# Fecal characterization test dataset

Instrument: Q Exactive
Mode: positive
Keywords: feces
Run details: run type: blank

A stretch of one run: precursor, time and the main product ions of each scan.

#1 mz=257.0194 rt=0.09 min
pico 84.9597 intens. 118
pico 92.1088 intens. 66
pico 108.8609 intens. 63
pico 111.0894 intens. 999
pico 115.9798 intens. 67
pico 140.0683 intens. 116
pico 189.0319 intens. 257
pico 192.9105 intens. 55

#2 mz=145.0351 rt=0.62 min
pico 62.9295 intens. 81
pico 84.9598 intens. 353
pico 97.0078 intens. 91
pico 102.9704 intens. 80
pico 103.9557 intens. 36
pico 121.9662 intens. 349
pico 122.0193 intens. 999
pico 126.9558 intens. 35

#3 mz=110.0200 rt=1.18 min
pico 55.0546 intens. 21
pico 67.0546 intens. 42
pico 72.9373 intens. 42
pico 77.9989 intens. 27
pico 81.0337 intens. 20
pico 81.0697 intens. 23
pico 82.0651 intens. 22
pico 87.0041 intens. 999
pico 90.9475 intens. 35
pico 96.0093 intens. 161
pico 105.0185 intens. 21

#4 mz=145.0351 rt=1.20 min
pico 62.9294 intens. 54
pico 84.9598 intens. 360
pico 97.0076 intens. 111
pico 102.9702 intens. 91
pico 103.9553 intens. 20
pico 121.9662 intens. 259
pico 122.0192 intens. 999

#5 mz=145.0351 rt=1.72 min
pico 62.9294 intens. 46
pico 84.9597 intens. 365
pico 97.0076 intens. 98
pico 102.9701 intens. 76
pico 121.9661 intens. 244
pico 122.0192 intens. 999

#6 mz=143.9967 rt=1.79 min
pico 60.9580 intens. 30
pico 78.9973 intens. 44
pico 84.9598 intens. 999
pico 97.0077 intens. 196
pico 102.0129 intens. 29
pico 102.9704 intens. 228
pico 120.0236 intens. 548
pico 120.9809 intens. 69
pico 121.9662 intens. 119
pico 122.0192 intens. 331

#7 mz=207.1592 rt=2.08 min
pico 84.9598 intens. 999
pico 102.9702 intens. 243
pico 120.9808 intens. 86
pico 125.9861 intens. 131
pico 143.9967 intens. 328
pico 149.0600 intens. 48
pico 162.0073 intens. 27

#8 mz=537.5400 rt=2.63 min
pico 207.8152 intens. 43
pico 281.2938 intens. 243
pico 282.2784 intens. 999
pico 299.3055 intens. 168
pico 445.7099 intens. 53

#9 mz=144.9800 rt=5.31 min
pico 62.9294 intens. 180
pico 103.9554 intens. 112
pico 121.9661 intens. 999
pico 144.9819 intens. 50

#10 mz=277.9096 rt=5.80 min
pico 69.0702 intens. 54
pico 78.0144 intens. 33
pico 90.9767 intens. 999
pico 167.9931 intens. 268
pico 193.0281 intens. 35

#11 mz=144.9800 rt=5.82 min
pico 62.9294 intens. 213
pico 103.9556 intens. 153
pico 121.9661 intens. 999
pico 144.9821 intens. 35

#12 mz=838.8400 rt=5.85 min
pico 90.9767 intens. 439
pico 158.9642 intens. 619
pico 226.9516 intens. 999
pico 362.9256 intens. 199
pico 430.9124 intens. 106

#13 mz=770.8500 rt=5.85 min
pico 59.0496 intens. 32
pico 89.0596 intens. 29
pico 90.9767 intens. 469
pico 158.9641 intens. 537
pico 226.9517 intens. 999
pico 294.9393 intens. 30
pico 362.9272 intens. 105
pico 430.9138 intens. 23

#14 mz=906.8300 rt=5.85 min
pico 90.9767 intens. 333
pico 158.9643 intens. 545
pico 226.9519 intens. 999
pico 248.2642 intens. 20
pico 362.9269 intens. 117
pico 396.9946 intens. 23
pico 430.9147 intens. 50
pico 476.9510 intens. 26
pico 647.5333 intens. 23

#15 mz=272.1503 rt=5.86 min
pico 58.0654 intens. 32
pico 90.9767 intens. 58
pico 107.0604 intens. 36
pico 124.0867 intens. 281
pico 148.0869 intens. 414
pico 149.0709 intens. 55
pico 189.1136 intens. 130
pico 213.1140 intens. 54
pico 230.1403 intens. 314
pico 231.1230 intens. 206
pico 249.3095 intens. 32
pico 254.1400 intens. 132
pico 272.1484 intens. 999

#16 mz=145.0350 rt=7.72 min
pico 62.9293 intens. 22
pico 84.9598 intens. 400
pico 85.9632 intens. 24
pico 97.0076 intens. 99
pico 102.9702 intens. 66
pico 120.9809 intens. 22
pico 121.9660 intens. 256
pico 122.0192 intens. 999
pico 126.9553 intens. 40

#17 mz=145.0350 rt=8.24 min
pico 62.9294 intens. 23
pico 84.9597 intens. 323
pico 97.0076 intens. 88
pico 102.9701 intens. 77
pico 121.9661 intens. 169
pico 122.0191 intens. 999

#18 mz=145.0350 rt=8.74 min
pico 84.9597 intens. 329
pico 97.0076 intens. 99
pico 102.9703 intens. 53
pico 121.9661 intens. 175
pico 122.0192 intens. 999

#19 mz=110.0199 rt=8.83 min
pico 55.0546 intens. 35
pico 67.0546 intens. 137
pico 72.9374 intens. 36
pico 77.9990 intens. 37
pico 79.0544 intens. 31
pico 82.0653 intens. 34
pico 87.0040 intens. 999
pico 96.0091 intens. 159

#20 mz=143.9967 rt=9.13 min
pico 78.9973 intens. 26
pico 84.9598 intens. 999
pico 97.0076 intens. 104
pico 102.0129 intens. 21
pico 102.9702 intens. 215
pico 120.0236 intens. 296
pico 120.9807 intens. 95
pico 121.9660 intens. 42
pico 122.0192 intens. 237

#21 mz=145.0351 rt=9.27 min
pico 84.9598 intens. 355
pico 97.0077 intens. 84
pico 102.9702 intens. 67
pico 104.0081 intens. 29
pico 121.9661 intens. 166
pico 122.0192 intens. 999

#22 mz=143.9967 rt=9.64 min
pico 84.9598 intens. 999
pico 97.0076 intens. 130
pico 102.0130 intens. 25
pico 102.9703 intens. 206
pico 120.0237 intens. 377
pico 120.9808 intens. 99
pico 121.9660 intens. 48
pico 122.0193 intens. 278
pico 143.9967 intens. 21

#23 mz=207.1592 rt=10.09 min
pico 84.9598 intens. 999
pico 102.9702 intens. 210
pico 120.9808 intens. 60
pico 125.9862 intens. 130
pico 143.9968 intens. 326
pico 149.0601 intens. 50

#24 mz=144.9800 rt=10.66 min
pico 62.9294 intens. 200
pico 103.9555 intens. 104
pico 121.9661 intens. 999
pico 144.9821 intens. 55

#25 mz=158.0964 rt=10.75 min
pico 57.0703 intens. 80
pico 69.9389 intens. 39
pico 102.0912 intens. 415
pico 158.0965 intens. 999

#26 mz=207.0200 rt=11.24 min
pico 115.9640 intens. 999
pico 116.9722 intens. 26
pico 133.9746 intens. 342
pico 156.9907 intens. 49
pico 165.9909 intens. 69
pico 184.0015 intens. 101

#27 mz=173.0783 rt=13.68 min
pico 73.9144 intens. 29
pico 90.9766 intens. 129
pico 123.1329 intens. 33
pico 173.0783 intens. 999

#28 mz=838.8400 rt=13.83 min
pico 90.9766 intens. 403
pico 158.9641 intens. 621
pico 226.9514 intens. 999
pico 294.9382 intens. 25
pico 362.9263 intens. 169
pico 430.9105 intens. 93

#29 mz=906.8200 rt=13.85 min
pico 68.9356 intens. 22
pico 90.9766 intens. 439
pico 158.9640 intens. 559
pico 179.7834 intens. 25
pico 198.0741 intens. 26
pico 226.9514 intens. 999
pico 294.9397 intens. 31
pico 362.9275 intens. 180
pico 430.9148 intens. 53

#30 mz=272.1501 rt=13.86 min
pico 70.9848 intens. 30
pico 84.0446 intens. 32
pico 85.0913 intens. 28
pico 91.0408 intens. 33
pico 124.0870 intens. 238
pico 148.0866 intens. 470
pico 155.1048 intens. 31
pico 187.0940 intens. 36
pico 189.1130 intens. 129
pico 213.1135 intens. 43
pico 213.2354 intens. 30
pico 230.1400 intens. 172
pico 231.1242 intens. 157
pico 254.1393 intens. 49
pico 255.1227 intens. 39
pico 272.1483 intens. 999
